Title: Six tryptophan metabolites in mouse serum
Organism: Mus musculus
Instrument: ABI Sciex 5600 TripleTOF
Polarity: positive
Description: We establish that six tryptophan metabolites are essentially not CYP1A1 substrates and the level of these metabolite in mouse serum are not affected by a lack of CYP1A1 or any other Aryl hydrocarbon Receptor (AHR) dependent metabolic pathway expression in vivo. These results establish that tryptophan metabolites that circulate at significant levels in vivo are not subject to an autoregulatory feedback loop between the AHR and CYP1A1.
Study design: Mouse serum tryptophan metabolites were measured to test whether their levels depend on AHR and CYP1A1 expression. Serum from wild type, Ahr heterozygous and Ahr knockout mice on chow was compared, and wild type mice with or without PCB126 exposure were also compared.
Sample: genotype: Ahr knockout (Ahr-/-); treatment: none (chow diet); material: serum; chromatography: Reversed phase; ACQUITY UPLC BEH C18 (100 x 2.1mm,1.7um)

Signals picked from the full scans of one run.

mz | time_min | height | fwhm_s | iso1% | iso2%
283.150 | 11.40 | 1.3e3 | 18 | - | -
387.248 | 11.40 | 1.1e3 | 13 | - | -
279.156 | 11.40 | 1.0e3 | 18 | - | -
309.167 | 11.40 | 7.6e2 | 39 | - | -
551.202 | 11.40 | 6.3e2 | 26 | - | -
140.068 | 11.40 | 4.7e2 | 16 | - | -
56.012 | 11.40 | 3.8e2 | 16 | - | -
117.934 | 11.40 | 1.5e2 | 28 | - | -
545.249 | 11.48 | 5.1e2 | 13 | - | -
437.303 | 11.57 | 1.2e3 | 8 | - | -
445.237 | 11.57 | 9.4e2 | 10 | - | -
447.259 | 11.57 | 8.3e2 | 13 | - | -
427.323 | 11.57 | 7.5e2 | 16 | - | -
469.238 | 11.57 | 5.1e2 | 16 | - | -
353.194 | 11.57 | 2.2e2 | 18 | - | -
383.204 | 11.61 | 1.3e3 | 16 | - | -
401.216 | 11.61 | 5.5e2 | 13 | - | -
351.177 | 11.61 | 4.7e2 | 16 | - | -
574.312 | 11.61 | 3.1e2 | 13 | - | -
518.307 | 11.61 | 2.8e2 | 10 | - | -
457.330 | 11.66 | 1.1e3 | 13 | 35 | -
158.961 | 11.66 | 8.2e2 | 31 | - | -
667.419 | 11.66 | 4.1e2 | 26 | - | -
469.293 | 11.66 | 1.8e2 | 21 | - | -
211.168 | 11.70 | 2.1e2 | 16 | - | -
488.304 | 11.70 | 1.8e2 | 16 | - | -
254.150 | 11.70 | 1.1e2 | 10 | - | -
799.504 | 11.74 | 2.4e2 | 18 | - | -
387.252 | 11.74 | 2.2e2 | 23 | - | -
193.158 | 11.74 | 1.6e2 | 18 | - | -
371.206 | 11.79 | 1.0e3 | 8 | - | -
344.189 | 11.79 | 8.9e2 | 18 | - | -
158.154 | 11.79 | 6.3e2 | 8 | - | -
415.319 | 11.79 | 6.2e2 | 13 | - | -
185.116 | 11.79 | 6.0e2 | 13 | - | -
367.211 | 11.79 | 4.9e2 | 21 | - | -
533.325 | 11.79 | 2.7e2 | 16 | - | -
433.324 | 11.79 | 1.6e2 | 13 | - | -
56.012 | 11.79 | 1.2e2 | 16 | - | -
251.126 | 11.83 | 9.9e2 | 13 | - | -
